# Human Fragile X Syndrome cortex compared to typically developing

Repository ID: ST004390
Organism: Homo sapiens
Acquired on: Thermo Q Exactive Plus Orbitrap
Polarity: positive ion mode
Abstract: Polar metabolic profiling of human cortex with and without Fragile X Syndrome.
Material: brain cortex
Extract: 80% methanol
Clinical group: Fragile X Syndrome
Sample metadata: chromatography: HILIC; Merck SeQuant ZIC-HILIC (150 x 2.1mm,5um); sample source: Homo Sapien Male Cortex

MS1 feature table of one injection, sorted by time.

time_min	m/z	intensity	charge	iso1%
9.40	277.139	2.7e5	-	-
9.40	262.151	2.6e5	-	-
9.40	234.145	2.1e5	-	-
9.40	204.134	1.8e5	-	-
9.40	185.990	1.2e5	-	-
9.40	205.022	1.1e5	-	-
9.40	830.589	9.3e4	-	-
9.40	130.086	7.5e4	-	-
9.40	241.155	6.4e4	-	-
9.40	289.162	5.4e4	-	-
9.40	293.087	5.0e4	-	-
9.43	232.140	1.7e5	-	-
9.43	305.145	1.7e5	-	-
9.43	343.012	1.6e5	-	-
9.43	288.119	1.2e5	-	-
9.43	259.092	7.3e4	-	-
9.45	176.067	4.2e5	-	-
9.45	137.046	2.8e5	-	-
9.45	664.540	2.8e5	-	-
9.45	305.027	2.7e5	-	-
9.45	220.004	2.3e5	-	-
9.45	116.107	1.6e5	-	-
9.45	593.906	1.5e5	-	-
9.45	272.089	1.3e5	-	-
9.45	144.102	1.3e5	-	-
9.45	120.102	1.0e5	-	-
9.45	182.165	6.8e4	-	-
9.45	146.081	6.7e4	-	-
9.45	245.077	6.4e4	-	-
9.45	327.009	5.5e4	-	-
9.48	164.008	5.4e5	-	-
9.48	618.324	1.9e5	-	-
9.48	148.072	1.8e5	-	-
9.48	120.966	1.3e5	-	-
9.48	424.065	1.1e5	-	-
9.48	706.654	6.7e4	-	-
9.48	330.129	6.4e4	-	-
9.48	81.045	5.4e4	-	-
9.50	191.103	1.6e5	-	-
9.50	593.705	1.0e5	-	-
9.50	255.064	6.0e4	-	-
9.53	187.071	3.6e5	-	-
9.53	175.083	2.8e5	-	-
9.53	292.114	1.4e5	-	-
9.53	285.021	8.9e4	-	-
9.53	151.984	8.5e4	-	-
9.53	174.076	8.3e4	-	-
9.53	117.103	7.9e4	-	-
9.53	133.101	6.9e4	-	-
9.55	235.092	5.0e5	-	-
9.55	279.093	2.7e5	-	-
9.55	94.066	1.0e5	-	-
9.55	830.339	8.8e4	-	-
9.55	349.054	7.1e4	-	-
9.55	125.108	6.7e4	-	-
9.55	72.045	5.1e4	-	-
9.57	291.130	1.1e5	-	-
9.57	214.099	1.0e5	-	-
9.57	422.978	1.0e5	-	-
9.57	232.170	4.9e4	-	-
9.60	384.150	3.0e5	-	-
9.60	270.064	2.4e5	-	-
9.60	502.945	1.8e5	-	-
9.60	338.076	1.5e5	-	-
9.60	299.970	1.3e5	-	-
9.60	379.936	1.3e5	-	-
9.60	545.987	1.2e5	-	-
9.60	344.085	1.0e5	-	-
9.60	118.123	8.6e4	-	-
9.60	335.064	6.4e4	-	-
9.60	261.119	6.3e4	-	-
9.60	401.918	6.0e4	-	-
9.60	316.285	5.9e4	-	-
9.60	175.131	5.0e4	-	-
9.60	144.031	4.9e4	-	-
9.62	230.102	5.1e5	-	-
9.62	162.076	2.2e5	-	-
9.62	161.096	6.0e4	-	-
9.62	319.125	5.7e4	-	-
9.62	86.006	5.2e4	-	-
9.62	116.062	5.1e4	-	-
9.65	233.149	4.2e5	-	-
9.65	219.134	1.6e5	-	-
9.65	481.885	9.8e4	-	-
9.65	261.037	5.9e4	-	-
9.65	133.061	5.3e4	-	-
9.67	459.902	2.7e5	-	-
9.67	217.082	2.3e5	-	-
9.67	293.098	9.3e4	-	-
9.67	203.066	7.0e4	-	-
9.67	188.130	5.9e4	-	-
9.70	144.982	6.0e5	-	-
9.70	221.077	5.7e5	1	8
9.70	176.962	5.5e5	-	-
9.70	621.694	2.9e5	-	-
9.70	209.059	2.6e5	-	-
9.70	103.956	1.1e5	-	-
9.70	599.836	7.6e4	-	-
9.70	271.069	7.4e4	-	-
9.70	268.103	6.7e4	-	-
9.70	105.954	5.4e4	-	-
9.70	159.157	5.4e4	-	-
9.72	248.088	3.5e5	-	-
9.72	146.980	2.6e5	-	-
9.72	259.957	7.4e4	-	-
9.72	136.084	5.7e4	-	-
9.72	95.086	5.7e4	-	-
9.72	179.991	4.9e4	-	-
9.74	290.146	4.2e5	-	-
9.74	414.884	1.3e5	-	-
9.74	109.029	1.2e5	-	-
9.77	621.193	4.6e5	-	-
9.77	416.860	4.2e5	-	-
9.77	256.928	2.6e5	-	-
9.77	203.007	1.8e5	-	-
9.77	131.118	1.8e5	-	-
9.77	284.197	1.5e5	-	-
9.77	158.951	8.5e4	-	-
9.77	380.131	7.2e4	-	-
9.77	244.093	6.4e4	-	-
9.79	621.569	3.6e5	-	-
9.79	262.140	2.1e5	-	-
9.79	267.064	1.7e5	-	-
9.79	828.255	1.5e5	3	87
9.79	592.934	1.3e5	-	-
9.82	710.221	6.3e5	-	-
9.82	621.444	4.7e5	-	-
9.82	336.894	2.9e5	-	-
9.82	766.854	2.1e5	-	-
9.82	438.842	1.5e5	-	-
9.82	621.945	1.0e5	-	-
9.82	417.377	9.4e4	-	-
9.82	152.071	9.1e4	-	-
9.84	709.791	5.6e5	-	-
9.84	621.319	5.4e5	2	41
9.84	710.363	4.6e5	-	-
9.84	134.027	4.2e5	-	-
9.84	621.068	2.3e5	-	-
9.84	709.648	2.1e5	1	48
9.84	712.221	1.9e5	-	-
9.84	447.067	1.3e5	-	-
9.84	198.076	7.5e4	-	-
9.86	245.057	3.0e5	-	-
9.86	324.059	1.8e5	-	-
9.86	593.060	1.1e5	-	-
9.86	766.467	1.1e5	-	-
9.86	278.994	9.3e4	-	-
9.89	828.086	2.6e5	-	-
9.89	827.920	2.3e5	-	-
9.89	712.293	1.3e5	-	-
9.89	618.449	7.4e4	-	-
9.91	710.505	1.6e5	-	-
9.91	766.545	1.6e5	-	-
9.91	273.037	1.6e5	-	-
9.94	260.197	3.9e5	-	-
9.94	150.058	8.1e4	-	-
9.94	348.070	7.7e4	-	-
9.96	183.186	5.1e5	-	-
9.96	167.154	4.2e5	-	-
9.96	276.155	3.6e5	-	-
9.96	212.089	3.1e5	-	-
9.96	80.050	8.1e4	-	-
9.98	828.422	2.0e5	-	-
9.98	219.005	1.6e5	-	-
9.98	124.059	1.5e5	-	-
10.01	205.082	4.4e5	-	-
10.01	508.003	3.2e5	-	-
10.01	122.027	2.3e5	-	-
10.03	244.066	2.5e5	-	-
10.03	304.161	2.5e5	-	-
10.03	398.994	1.2e5	-	-
10.03	144.138	1.0e5	-	-
10.05	158.027	5.0e5	-	-
10.05	112.022	2.1e5	-	-
10.05	120.066	2.0e5	-	-
10.08	130.032	3.1e5	-	-
10.08	148.097	2.2e5	-	-
10.08	120.081	2.0e5	-	-
10.08	359.084	2.0e5	-	-
10.08	334.124	1.5e5	-	-
10.10	191.066	2.3e5	-	-
10.10	405.009	1.3e5	-	-
10.13	301.017	1.3e5	-	-
10.15	104.089	4.4e5	-	-
10.15	104.126	4.3e5	-	-
10.15	348.140	2.2e5	-	-
10.15	828.421	1.3e5	-	-
10.17	291.130	5.4e5	-	-
10.17	205.118	3.5e5	-	-
10.17	621.568	2.4e5	-	-
10.17	298.052	2.2e5	-	-
10.17	171.100	9.0e4	-	-
10.20	265.112	4.0e5	-	-
10.20	408.161	2.1e5	-	-
10.20	295.996	2.0e5	-	-
10.22	400.146	2.2e5	-	-
10.22	102.128	1.3e5	-	-
10.24	709.649	3.0e5	-	-
10.24	152.057	1.8e5	-	-
10.24	288.192	1.4e5	-	-
10.24	269.211	8.6e4	-	-
10.24	327.069	8.0e4	-	-
10.27	364.065	6.1e5	-	-
10.27	709.790	4.3e5	-	-
10.27	122.071	2.4e5	-	-
10.27	127.039	1.2e5	-	-
10.29	621.443	5.0e5	-	-
10.29	632.173	2.0e5	-	-
10.29	450.080	1.2e5	-	-
10.29	258.110	9.2e4	-	-
10.32	710.363	3.1e5	-	-
10.32	158.045	2.5e5	-	-
10.32	712.220	2.1e5	-	-
10.32	269.077	1.9e5	-	-
10.32	241.082	1.8e5	-	-
10.32	239.149	1.5e5	-	-
10.32	309.131	1.4e5	-	-
10.32	352.117	1.2e5	-	-
10.32	132.089	9.3e4	-	-
10.34	711.934	2.0e5	-	-
10.34	465.050	1.0e5	-	-
10.36	710.221	4.8e5	-	-
10.36	621.193	2.8e5	-	-
10.36	190.107	1.4e5	-	-
10.36	279.093	9.7e4	-	-
10.36	124.087	7.9e4	-	-
10.39	449.077	5.4e5	-	-
10.39	287.087	3.4e5	-	-
10.39	278.106	3.0e5	-	-
10.39	151.097	1.4e5	-	-
10.39	828.088	1.4e5	-	-
10.39	182.084	1.3e5	-	-
10.39	304.025	9.5e4	-	-
10.41	242.642	3.1e5	-	-
10.41	149.064	3.1e5	-	-
10.41	225.016	1.1e5	-	-
10.41	300.192	1.0e5	-	-
10.41	373.322	8.3e4	-	-
10.41	286.958	6.4e4	-	-
10.44	187.000	2.2e5	-	-
10.44	130.086	1.4e5	-	-
10.44	150.027	1.3e5	-	-
10.44	133.080	1.2e5	-	-
10.44	243.026	1.1e5	-	-
10.44	710.506	1.0e5	-	-
10.44	298.187	9.6e4	-	-
10.44	89.071	8.7e4	-	-
10.44	243.074	7.2e4	-	-
10.44	120.089	7.1e4	-	-
10.46	621.694	1.7e5	-	-
10.46	828.422	1.4e5	-	-
10.46	140.995	1.1e5	-	-
10.46	210.197	8.8e4	-	-
10.48	299.085	1.5e5	-	-
10.48	101.060	1.2e5	-	-
10.48	100.076	1.0e5	-	-
10.48	163.054	9.9e4	-	-
10.51	208.982	1.2e5	-	-
10.53	94.066	4.8e5	-	-
10.53	194.085	2.2e5	-	-
10.53	144.066	1.7e5	-	-
10.53	827.920	1.1e5	-	-
10.53	284.074	8.7e4	-	-
10.53	291.082	8.3e4	-	-
10.53	290.146	7.9e4	-	-
10.56	712.150	1.6e5	-	-
10.56	304.161	1.2e5	-	-
10.56	323.145	1.1e5	-	-
10.56	134.045	1.1e5	-	-
10.56	244.081	8.0e4	-	-
10.56	172.108	6.5e4	-	-
10.58	140.037	8.2e4	-	-
10.58	144.138	7.8e4	-	-
10.61	432.368	1.3e5	-	-
10.61	122.027	1.3e5	-	-
10.61	276.155	8.0e4	-	-
10.61	115.064	6.8e4	-	-
10.61	182.006	5.8e4	-	-
10.61	146.081	5.6e4	-	-
10.63	212.085	6.3e4	-	-
10.65	261.037	3.7e5	-	-
10.65	134.118	1.5e5	-	-
10.65	712.293	7.0e4	-	-
10.65	193.122	5.2e4	-	-
10.65	256.263	4.6e4	-	-
10.68	142.948	1.6e5	-	-
10.68	204.147	8.6e4	-	-
10.68	157.134	7.6e4	-	-
10.68	201.123	6.4e4	-	-
10.70	186.197	8.1e4	-	-
10.70	140.126	5.9e4	-	-
10.70	140.011	5.1e4	-	-
10.73	177.123	8.3e4	-	-
10.73	188.176	7.7e4	-	-
10.73	84.012	6.5e4	-	-
10.73	142.123	6.0e4	-	-
10.75	203.007	1.4e5	-	-
10.75	164.930	7.3e4	-	-
10.75	96.045	6.9e4	-	-
10.75	142.086	6.2e4	-	-
10.75	100.025	5.6e4	-	-
10.75	125.108	5.4e4	-	-
10.77	122.089	6.4e5	-	-
10.77	184.181	1.5e5	-	-
10.77	158.165	9.0e4	-	-
10.77	159.149	8.6e4	-	-
10.77	242.186	4.9e4	-	-
10.80	307.083	3.4e5	2	25
10.80	238.038	1.8e5	-	-
10.80	232.165	1.7e5	-	-
10.80	280.162	8.0e4	-	-
10.80	146.081	6.2e4	-	-
10.80	109.102	4.7e4	-	-
10.80	159.157	4.7e4	-	-
10.82	613.159	6.5e5	1	23
10.82	259.092	2.4e5	-	-
10.82	635.142	1.5e5	-	-
10.82	417.377	1.0e5	-	-
10.82	130.602	9.4e4	-	-
10.82	309.166	5.0e4	-	-
10.82	155.118	4.0e4	-	-
10.85	271.143	9.0e4	-	-
10.85	125.071	7.2e4	-	-
10.85	177.958	6.2e4	-	-
10.87	76.076	4.0e5	-	-
10.87	285.069	2.1e5	-	-
10.87	158.083	6.2e4	-	-
10.87	179.991	4.7e4	-	-
10.90	129.102	1.3e5	-	-
10.90	131.118	1.2e5	-	-
10.90	301.043	8.4e4	-	-
10.90	80.050	8.3e4	-	-
10.90	114.128	7.3e4	-	-
10.90	241.155	6.6e4	-	-
10.90	143.118	4.8e4	-	-
10.90	248.076	4.7e4	-	-
10.90	148.097	4.6e4	-	-
10.90	169.097	4.5e4	-	-
10.92	98.097	1.3e5	-	-
10.92	143.154	8.1e4	-	-
10.92	112.095	8.1e4	-	-
10.92	159.100	7.3e4	-	-
10.92	164.128	6.6e4	-	-
10.94	172.116	9.6e4	-	-
10.94	120.102	8.6e4	-	-
10.94	188.116	8.6e4	-	-
10.94	74.098	8.2e4	-	-
10.94	183.186	8.1e4	-	-
10.94	375.224	6.7e4	-	-
10.94	673.642	6.3e4	-	-
10.97	144.982	5.7e5	-	-
10.97	146.980	2.7e5	-	-
10.97	279.093	2.2e5	-	-
10.97	124.041	9.9e4	-	-
10.97	673.593	9.3e4	-	-
10.97	156.158	6.9e4	-	-
10.97	287.027	6.3e4	-	-
10.97	193.134	5.4e4	-	-
10.97	105.070	4.7e4	-	-
10.99	298.187	2.0e5	-	-
10.99	271.054	1.9e5	-	-
10.99	171.100	8.9e4	-	-
10.99	179.126	8.8e4	-	-
10.99	837.952	7.9e4	-	-
10.99	339.264	5.9e4	-	-
10.99	95.086	5.8e4	-	-
11.02	249.072	4.6e5	-	-
11.02	218.150	2.3e5	-	-
11.02	245.077	1.3e5	-	-
11.02	182.165	8.7e4	-	-
11.02	219.170	6.4e4	-	-
11.04	214.099	7.9e4	-	-
11.04	284.961	7.0e4	-	-
11.04	241.180	5.7e4	-	-
11.04	286.238	4.8e4	-	-
11.04	118.091	4.4e4	-	-
11.07	444.032	5.8e5	1	10
11.07	284.197	1.7e5	-	-
11.07	713.730	7.5e4	-	-
11.07	428.275	6.5e4	-	-
11.07	989.823	5.9e4	-	-
11.07	150.058	5.3e4	-	-
11.07	156.102	5.2e4	-	-
11.09	932.995	9.8e4	-	-
11.09	152.057	8.3e4	-	-
11.09	324.217	7.7e4	-	-
11.09	341.003	6.9e4	-	-
11.09	212.105	5.3e4	-	-
11.12	840.449	1.8e5	-	-
11.12	107.071	8.6e4	-	-
11.12	987.756	7.6e4	-	-
11.12	932.551	7.4e4	-	-
11.12	193.134	4.7e4	-	-
11.14	988.231	1.0e5	-	-
11.14	466.014	1.0e5	-	-
11.14	934.610	8.9e4	-	-
11.14	279.101	7.5e4	-	-
11.16	987.524	2.2e5	-	-
11.16	987.641	1.8e5	-	-
11.16	929.663	1.1e5	-	-
